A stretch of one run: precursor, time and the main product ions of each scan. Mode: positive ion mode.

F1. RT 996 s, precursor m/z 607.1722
<pre>
236.9932 : 999
311.0204 : 978
162.9529 : 930
385.0084 : 839
132.9207 : 88
551.2686 : 85
281.0192 : 84
180.8962 : 65
355.0784 : 57
207.0921 : 56
149.0161 : 51
429.0464 : 49
</pre>

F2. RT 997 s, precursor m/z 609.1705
<pre>
163.0605 : 999
237.0794 : 382
149.0450 : 194
165.0569 : 190
181.0710 : 185
281.0517 : 165
239.0761 : 158
283.0481 : 152
225.0423 : 141
311.0975 : 135
299.0634 : 130
301.0591 : 122
164.0602 : 116
238.0802 : 91
313.0960 : 87
282.0510 : 78
221.0851 : 63
343.0126 : 58
</pre>

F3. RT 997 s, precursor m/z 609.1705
<pre>
237.0144 : 999
387.0757 : 979
162.9301 : 958
311.0017 : 738
313.0244 : 526
238.9878 : 494
384.9995 : 462
237.9747 : 358
386.0109 : 284
164.9937 : 269
132.9855 : 213
312.1771 : 176
163.9734 : 133
357.0006 : 114
590.4638 : 111
591.3583 : 103
206.9468 : 88
148.9665 : 77
</pre>

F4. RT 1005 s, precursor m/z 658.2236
<pre>
237.0794 : 999
239.0759 : 411
238.0800 : 295
163.0605 : 66
311.0984 : 56
313.0960 : 44
</pre>

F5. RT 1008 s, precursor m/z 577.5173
<pre>
577.5114 : 999
265.2339 : 683
237.2010 : 479
239.2121 : 250
267.2734 : 232
503.5115 : 195
247.2198 : 123
135.1174 : 116
137.0321 : 104
151.1070 : 91
321.2489 : 87
123.0591 : 85
559.4606 : 83
293.3091 : 82
149.0490 : 79
163.1709 : 60
165.0614 : 53
266.2636 : 52
</pre>

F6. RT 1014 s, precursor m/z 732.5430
<pre>
184.0238 : 999
185.0342 : 330
185.9998 : 134
591.5275 : 77
</pre>

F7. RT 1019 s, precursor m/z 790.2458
<pre>
355.0695 : 999
237.0792 : 741
341.0174 : 429
281.0509 : 417
359.0282 : 354
285.0093 : 299
299.0613 : 267
184.0730 : 241
149.0447 : 168
266.9988 : 165
223.0633 : 159
429.0885 : 118
225.0429 : 106
415.0359 : 80
221.0841 : 64
371.1012 : 56
147.0653 : 50
207.0334 : 41
</pre>

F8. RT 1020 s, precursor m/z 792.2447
<pre>
184.0731 : 999
237.0793 : 381
355.0701 : 360
357.0676 : 330
356.0707 : 238
281.0506 : 171
341.0173 : 155
285.0089 : 138
299.0611 : 131
343.0150 : 122
359.0292 : 118
238.0796 : 99
239.0766 : 80
223.0636 : 79
149.0450 : 74
342.0177 : 70
283.0488 : 69
361.0267 : 68
</pre>

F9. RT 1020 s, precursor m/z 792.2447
<pre>
743.0455 : 999
505.0579 : 704
757.1370 : 359
431.0695 : 281
504.0859 : 278
503.0892 : 240
429.0900 : 220
281.0867 : 169
447.1058 : 155
430.0968 : 138
357.0797 : 129
355.0683 : 128
445.1281 : 119
521.1502 : 119
373.0727 : 108
283.0162 : 100
282.0494 : 92
184.0083 : 86
</pre>

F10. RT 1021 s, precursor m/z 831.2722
<pre>
184.1064 : 999
711.1865 : 251
727.1227 : 213
813.5947 : 151
814.7672 : 149
488.8559 : 146
185.0128 : 140
505.1404 : 128
773.4079 : 103
741.1808 : 102
355.1724 : 98
797.1769 : 86
414.9723 : 74
653.1408 : 72
545.2469 : 72
220.9907 : 55
572.6909 : 53
783.2653 : 53
</pre>

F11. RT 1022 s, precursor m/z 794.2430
<pre>
184.0731 : 999
185.0767 : 130
357.0671 : 44
237.0787 : 35
124.9996 : 34
</pre>

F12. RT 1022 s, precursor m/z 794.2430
<pre>
745.1018 : 999
184.0249 : 562
759.1428 : 445
505.0727 : 383
506.9991 : 350
506.1042 : 336
431.0829 : 303
283.0281 : 180
735.3190 : 177
744.0545 : 151
433.0354 : 150
432.0502 : 117
430.1581 : 114
373.0920 : 113
504.1494 : 109
447.0602 : 99
281.1023 : 93
374.2139 : 90
</pre>

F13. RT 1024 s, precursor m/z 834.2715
<pre>
817.5624 : 999
775.4105 : 946
491.0424 : 799
816.5887 : 705
655.1682 : 577
743.2253 : 471
675.5485 : 383
752.5523 : 334
647.3356 : 325
562.7705 : 282
355.0110 : 257
728.7020 : 251
586.5366 : 250
280.9229 : 231
253.1139 : 229
507.3825 : 225
490.1034 : 225
184.1209 : 224
</pre>

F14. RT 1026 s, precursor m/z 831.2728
<pre>
184.0068 : 999
772.4938 : 603
771.4319 : 391
250.2599 : 197
488.4380 : 193
711.5892 : 138
506.4917 : 124
770.7766 : 103
749.5081 : 80
507.5617 : 69
489.5109 : 53
550.2967 : 41
645.4131 : 41
647.6786 : 40
251.2499 : 32
526.3729 : 31
</pre>

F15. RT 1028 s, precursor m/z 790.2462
<pre>
355.0695 : 999
237.0792 : 744
184.0730 : 670
341.0175 : 503
281.0508 : 463
359.0280 : 338
285.0096 : 294
299.0617 : 256
149.0446 : 199
266.9989 : 164
223.0643 : 134
429.0898 : 132
225.0426 : 100
415.0340 : 92
221.0842 : 73
207.0316 : 55
371.1021 : 45
147.0657 : 45
</pre>

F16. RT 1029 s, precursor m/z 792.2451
<pre>
183.9927 : 999
742.9356 : 567
505.0778 : 302
430.9974 : 259
757.1948 : 221
281.0114 : 166
504.1442 : 157
503.0012 : 156
430.0991 : 145
521.0793 : 123
357.0605 : 105
428.9859 : 104
372.9824 : 99
447.1049 : 95
445.0833 : 74
283.0565 : 70
355.0969 : 70
282.0630 : 59
</pre>

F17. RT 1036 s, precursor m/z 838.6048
<pre>
780.4037 : 999
806.5228 : 355
778.4460 : 66
653.5992 : 40
743.1142 : 37
</pre>

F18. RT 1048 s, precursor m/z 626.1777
<pre>
355.0699 : 999
237.0795 : 154
221.0844 : 140
281.0512 : 116
299.0618 : 81
400.9845 : 67
415.0367 : 65
285.0097 : 61
149.0449 : 44
239.0949 : 42
163.0605 : 35
266.9988 : 33
</pre>

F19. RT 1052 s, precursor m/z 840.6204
<pre>
782.4814 : 999
781.4837 : 146
808.4008 : 101
502.2135 : 42
780.4791 : 34
</pre>

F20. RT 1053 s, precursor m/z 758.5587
<pre>
183.9861 : 999
184.9910 : 264
185.9852 : 112
</pre>

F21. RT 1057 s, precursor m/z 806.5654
<pre>
746.5096 : 999
747.4441 : 383
184.0191 : 269
622.4788 : 206
745.7430 : 153
623.4770 : 83
621.5073 : 36
</pre>

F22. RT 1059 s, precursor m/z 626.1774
<pre>
355.0700 : 999
237.0795 : 216
221.0845 : 172
281.0512 : 142
299.0617 : 93
400.9846 : 92
415.0369 : 91
285.0098 : 70
163.0605 : 60
149.0449 : 60
371.0652 : 58
239.0951 : 52
266.9991 : 41
489.0560 : 38
</pre>

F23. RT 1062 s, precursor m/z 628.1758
<pre>
357.0674 : 999
355.0699 : 677
356.0704 : 442
237.0794 : 239
221.0844 : 161
281.0512 : 105
239.0768 : 103
417.0351 : 96
163.0604 : 91
283.0482 : 78
491.0540 : 75
238.0800 : 73
299.0621 : 67
402.9824 : 63
373.0627 : 53
223.0804 : 53
301.0585 : 49
579.1248 : 45
</pre>

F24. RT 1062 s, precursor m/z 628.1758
<pre>
357.0605 : 999
578.9355 : 976
237.0565 : 680
355.0573 : 610
356.0613 : 400
611.0709 : 389
239.0678 : 364
595.0784 : 324
238.0619 : 247
341.3702 : 113
609.8987 : 65
577.5293 : 44
594.0216 : 35
576.7151 : 33
373.0842 : 31
207.0443 : 31
</pre>

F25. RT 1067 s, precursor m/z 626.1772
<pre>
355.0699 : 999
237.0794 : 243
221.0844 : 165
281.0511 : 149
299.0616 : 102
400.9842 : 98
415.0368 : 88
285.0097 : 72
149.0449 : 64
163.0604 : 64
371.0650 : 59
239.0950 : 50
489.0557 : 42
266.9985 : 37
</pre>

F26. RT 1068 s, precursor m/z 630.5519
<pre>
345.2718 : 999
357.0716 : 407
581.0406 : 405
346.2657 : 350
612.9961 : 274
359.0673 : 251
289.2274 : 246
358.0829 : 218
239.0850 : 214
237.0876 : 178
271.2080 : 174
267.2344 : 168
597.0852 : 151
189.0123 : 150
341.2851 : 149
163.1089 : 133
238.1010 : 132
356.0487 : 115
</pre>

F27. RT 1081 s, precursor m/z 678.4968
<pre>
537.4786 : 999
536.4749 : 144
184.0732 : 132
535.4723 : 112
109.1009 : 42
95.0853 : 38
209.1901 : 38
210.1934 : 32
</pre>

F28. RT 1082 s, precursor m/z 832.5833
<pre>
183.9743 : 999
773.4017 : 246
772.4188 : 105
649.4713 : 52
</pre>

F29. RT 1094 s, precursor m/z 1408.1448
<pre>
704.4698 : 999
703.5057 : 884
887.5198 : 687
886.6046 : 510
705.4441 : 187
888.4846 : 170
885.8884 : 62
718.5013 : 37
717.4486 : 34
686.4501 : 32
</pre>

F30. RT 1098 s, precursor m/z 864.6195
<pre>
806.4695 : 999
846.5572 : 592
832.5983 : 200
522.5412 : 144
521.6180 : 91
540.4453 : 42
703.5578 : 39
</pre>

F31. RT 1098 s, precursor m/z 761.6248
<pre>
743.6254 : 999
184.0308 : 878
634.5755 : 759
703.5855 : 743
633.8254 : 660
526.4297 : 560
732.4559 : 452
578.4958 : 398
702.6524 : 310
502.3557 : 309
621.8974 : 293
622.6655 : 254
719.2184 : 248
478.4011 : 245
599.6082 : 243
610.1364 : 242
503.2914 : 222
733.0798 : 209
</pre>

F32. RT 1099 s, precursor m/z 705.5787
<pre>
184.0732 : 999
185.0767 : 262
186.0775 : 110
124.9997 : 35
</pre>

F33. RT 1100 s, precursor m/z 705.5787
<pre>
184.0190 : 999
185.0277 : 306
687.5202 : 101
186.0388 : 92
686.5352 : 54
</pre>

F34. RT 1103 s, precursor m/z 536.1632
<pre>
281.0514 : 999
299.0620 : 633
149.0450 : 527
415.0374 : 373
344.9769 : 207
147.0659 : 168
326.9662 : 166
341.0181 : 156
221.0847 : 148
223.0640 : 103
359.0290 : 102
167.0557 : 61
225.0432 : 48
239.0953 : 39
355.0704 : 35
</pre>

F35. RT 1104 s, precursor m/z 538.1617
<pre>
283.0481 : 999
149.0447 : 850
281.0510 : 833
417.0344 : 797
301.0589 : 681
299.0613 : 566
282.0513 : 420
300.0618 : 277
147.0655 : 266
346.9737 : 244
151.0415 : 214
343.0152 : 197
328.9631 : 184
221.0843 : 160
361.0249 : 142
223.0656 : 127
416.0371 : 121
150.0438 : 112
</pre>

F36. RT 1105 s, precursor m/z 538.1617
<pre>
521.0771 : 999
505.0619 : 419
283.0273 : 121
281.0115 : 87
520.1758 : 73
282.0523 : 48
504.2745 : 34
</pre>

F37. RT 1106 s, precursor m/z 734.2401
<pre>
183.9867 : 999
685.0405 : 819
185.0085 : 200
239.0855 : 42
237.0389 : 35
</pre>

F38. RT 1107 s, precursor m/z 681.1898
<pre>
237.0792 : 999
163.0603 : 254
281.0510 : 113
149.0447 : 94
221.0842 : 90
299.0612 : 82
355.0694 : 59
311.0975 : 59
225.0425 : 52
181.0710 : 41
</pre>

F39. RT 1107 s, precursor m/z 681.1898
<pre>
236.9823 : 999
163.0306 : 121
310.9962 : 114
459.0037 : 111
385.0582 : 107
206.9718 : 61
223.0680 : 31
</pre>

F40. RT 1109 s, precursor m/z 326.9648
<pre>
308.2458 : 999
251.0432 : 709
113.1107 : 485
215.2226 : 410
104.9948 : 400
309.2841 : 390
109.0798 : 346
274.2254 : 308
</pre>

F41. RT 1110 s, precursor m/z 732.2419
<pre>
683.1873 : 999
184.0567 : 775
682.4380 : 102
237.1217 : 94
239.1506 : 37
</pre>

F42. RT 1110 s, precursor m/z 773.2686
<pre>
184.0723 : 999
713.4944 : 763
185.0945 : 447
714.5443 : 341
648.5469 : 134
388.2295 : 125
754.7056 : 111
632.8532 : 109
327.2567 : 107
186.1249 : 105
755.6749 : 100
727.7537 : 100
589.2646 : 94
764.0443 : 92
712.5373 : 77
503.3055 : 60
710.6598 : 56
416.3394 : 52
</pre>

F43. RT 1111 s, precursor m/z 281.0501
<pre>
263.1946 : 999
207.1114 : 950
205.0245 : 532
139.0572 : 294
187.2310 : 289
206.2178 : 284
267.1492 : 244
265.0716 : 225
141.0718 : 209
168.0817 : 159
209.2141 : 127
97.0234 : 100
148.8316 : 98
271.0331 : 77
133.0757 : 72
255.0701 : 72
193.0375 : 68
169.2055 : 62
</pre>

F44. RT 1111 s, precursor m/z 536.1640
<pre>
281.0511 : 999
299.0616 : 654
415.0369 : 533
149.0448 : 476
147.0656 : 160
341.0175 : 153
344.9763 : 145
221.0843 : 140
326.9659 : 124
359.0284 : 109
223.0638 : 102
167.0553 : 62
239.0952 : 44
503.1087 : 36
225.0431 : 32
</pre>

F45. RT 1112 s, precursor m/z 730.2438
<pre>
681.0673 : 999
237.0091 : 164
184.0221 : 153
</pre>

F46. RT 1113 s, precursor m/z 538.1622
<pre>
283.0482 : 999
417.0343 : 887
281.0510 : 824
149.0447 : 721
301.0589 : 612
299.0615 : 534
282.0512 : 347
300.0618 : 245
147.0655 : 235
151.0416 : 207
346.9734 : 206
343.0154 : 185
328.9634 : 175
361.0251 : 147
416.0368 : 138
221.0845 : 130
415.0364 : 117
223.0664 : 106
</pre>

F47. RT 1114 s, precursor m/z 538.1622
<pre>
521.0618 : 999
505.0402 : 444
520.4307 : 125
283.0186 : 117
281.0617 : 102
282.0791 : 51
504.0252 : 35
298.8553 : 31
</pre>

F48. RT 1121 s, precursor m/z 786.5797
<pre>
184.0731 : 999
185.0768 : 406
186.0776 : 387
187.0811 : 78
124.9996 : 53
</pre>

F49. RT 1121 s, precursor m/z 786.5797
<pre>
184.0399 : 999
185.0647 : 421
186.0435 : 399
743.4822 : 180
645.4882 : 113
187.0306 : 76
</pre>

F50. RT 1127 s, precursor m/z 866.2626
<pre>
816.9943 : 999
357.0324 : 605
354.9576 : 528
356.0587 : 420
831.1042 : 325
431.0710 : 208
429.0685 : 188
505.0804 : 187
504.1621 : 166
578.9362 : 156
446.1506 : 154
280.9829 : 127
577.0121 : 117
808.5756 : 112
429.9413 : 110
445.0018 : 109
447.0653 : 99
503.1132 : 99
</pre>

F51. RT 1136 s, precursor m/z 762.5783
<pre>
184.0731 : 999
186.0775 : 478
185.0768 : 447
187.0814 : 101
124.9996 : 46
</pre>

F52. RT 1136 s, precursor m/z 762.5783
<pre>
184.0507 : 999
185.0480 : 560
186.0351 : 541
187.0257 : 120
</pre>

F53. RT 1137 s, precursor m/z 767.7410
<pre>
184.0610 : 999
708.6140 : 514
707.8672 : 456
577.4633 : 259
529.5714 : 182
450.2177 : 168
511.1353 : 146
737.5117 : 80
626.6794 : 72
542.7108 : 54
</pre>

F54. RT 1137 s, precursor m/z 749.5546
<pre>
391.3295 : 999
390.3735 : 869
184.2284 : 348
359.3125 : 308
621.0388 : 271
360.3750 : 236
731.7161 : 201
388.2296 : 169
502.3340 : 149
408.3246 : 95
294.0766 : 82
465.3857 : 58
287.1962 : 57
493.2878 : 53
577.6877 : 47
440.5088 : 43
608.5385 : 32
</pre>

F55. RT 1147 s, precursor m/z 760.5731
<pre>
184.0191 : 999
185.0067 : 292
186.0094 : 119
</pre>

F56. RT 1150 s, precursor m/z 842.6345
<pre>
184.0732 : 999
659.5005 : 544
146.9819 : 246
783.4900 : 110
637.5165 : 106
561.2072 : 45
465.5286 : 44
604.1503 : 41
231.9264 : 39
150.9579 : 38
799.7159 : 38
542.2959 : 37
181.1948 : 37
484.9663 : 35
248.9866 : 34
147.8180 : 34
130.1486 : 33
373.2705 : 31
</pre>

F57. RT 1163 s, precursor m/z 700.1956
<pre>
237.0793 : 999
341.0175 : 473
355.0698 : 391
429.0884 : 365
359.0284 : 302
221.0843 : 161
149.0448 : 125
163.0604 : 119
281.0509 : 104
225.0429 : 82
299.0618 : 77
285.0098 : 69
400.9841 : 67
475.0025 : 52
445.0835 : 44
239.0948 : 42
371.0648 : 39
311.0972 : 38
</pre>

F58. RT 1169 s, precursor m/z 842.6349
<pre>
784.4921 : 999
783.4099 : 155
810.5737 : 122
</pre>

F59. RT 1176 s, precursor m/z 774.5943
<pre>
183.9838 : 999
184.9844 : 242
650.4488 : 101
185.9724 : 68
715.5010 : 64
390.2560 : 63
</pre>

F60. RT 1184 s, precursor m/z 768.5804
<pre>
183.9880 : 999
185.0438 : 219
627.4793 : 104
709.4548 : 92
527.2337 : 67
185.9771 : 59
526.3033 : 33
528.2600 : 32
587.3409 : 31
</pre>

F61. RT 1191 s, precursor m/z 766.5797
<pre>
625.4988 : 999
706.5094 : 320
184.0334 : 171
707.4804 : 145
705.6372 : 34
</pre>

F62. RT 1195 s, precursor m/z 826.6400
<pre>
184.0730 : 999
167.9780 : 70
436.0397 : 65
674.8130 : 54
173.1203 : 53
700.1818 : 50
121.0654 : 47
</pre>

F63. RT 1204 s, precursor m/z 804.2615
<pre>
755.1819 : 999
237.0813 : 263
754.3329 : 126
533.0964 : 42
311.1197 : 31
</pre>

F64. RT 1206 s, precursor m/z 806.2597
<pre>
237.0792 : 999
238.0797 : 280
239.0756 : 266
311.0974 : 57
623.5013 : 35
163.0602 : 34
</pre>

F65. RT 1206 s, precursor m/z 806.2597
<pre>
757.1578 : 999
237.0312 : 160
756.3663 : 145
747.4492 : 69
238.0257 : 56
239.0672 : 50
755.3304 : 35
</pre>

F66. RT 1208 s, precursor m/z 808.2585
<pre>
237.0792 : 999
239.0757 : 713
238.0796 : 502
184.0731 : 208
240.0769 : 141
313.0952 : 53
311.0977 : 50
241.0729 : 49
312.0990 : 41
163.0605 : 37
223.0634 : 33
624.5040 : 32
</pre>

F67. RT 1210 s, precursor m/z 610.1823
<pre>
355.0699 : 999
221.0844 : 315
281.0512 : 204
285.0097 : 199
400.9845 : 156
149.0448 : 150
299.0616 : 140
266.9990 : 109
415.0368 : 107
239.0951 : 93
147.0656 : 45
418.9950 : 44
344.9767 : 35
</pre>

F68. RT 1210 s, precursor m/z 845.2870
<pre>
785.4307 : 999
786.4855 : 339
184.0182 : 302
784.5674 : 152
756.3274 : 137
809.6064 : 124
464.2523 : 96
662.3502 : 95
757.5406 : 76
661.6135 : 72
550.2894 : 66
832.4751 : 65
798.6033 : 63
465.4614 : 55
551.3474 : 52
821.7960 : 40
833.5917 : 38
506.3541 : 33
</pre>

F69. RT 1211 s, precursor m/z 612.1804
<pre>
357.0674 : 999
355.0698 : 670
356.0703 : 460
221.0843 : 370
149.0447 : 222
285.0097 : 193
402.9817 : 186
281.0512 : 185
223.0805 : 163
287.0067 : 142
417.0344 : 137
283.0481 : 129
299.0617 : 120
239.0952 : 109
222.0850 : 106
266.9985 : 98
301.0591 : 86
282.0512 : 84
</pre>

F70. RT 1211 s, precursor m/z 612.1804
<pre>
356.9894 : 999
355.0244 : 599
356.0086 : 436
579.0343 : 74
220.9943 : 47
281.0038 : 42
373.0234 : 40
282.9842 : 37
595.0803 : 35
</pre>

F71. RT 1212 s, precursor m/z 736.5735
<pre>
184.0042 : 999
184.9928 : 263
185.9904 : 103
</pre>

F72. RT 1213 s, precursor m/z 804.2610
<pre>
755.1951 : 999
237.0951 : 252
754.4633 : 153
533.1031 : 37
</pre>

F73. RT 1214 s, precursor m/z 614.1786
<pre>
357.0672 : 999
359.0653 : 570
358.0676 : 446
356.0707 : 266
221.0841 : 259
223.0806 : 234
287.0065 : 215
283.0483 : 204
355.0698 : 195
149.0447 : 187
404.9799 : 137
268.9958 : 125
222.0847 : 118
402.9815 : 116
301.0593 : 112
151.0415 : 107
419.0316 : 99
281.0508 : 94
</pre>

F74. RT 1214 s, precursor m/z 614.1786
<pre>
357.0082 : 999
358.9973 : 614
358.0179 : 486
356.0446 : 251
355.0116 : 155
580.9916 : 98
373.0767 : 55
222.9936 : 47
596.9431 : 45
282.9794 : 44
375.1483 : 41
220.9907 : 35
</pre>

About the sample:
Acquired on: LTQ Velos ETD
Sample: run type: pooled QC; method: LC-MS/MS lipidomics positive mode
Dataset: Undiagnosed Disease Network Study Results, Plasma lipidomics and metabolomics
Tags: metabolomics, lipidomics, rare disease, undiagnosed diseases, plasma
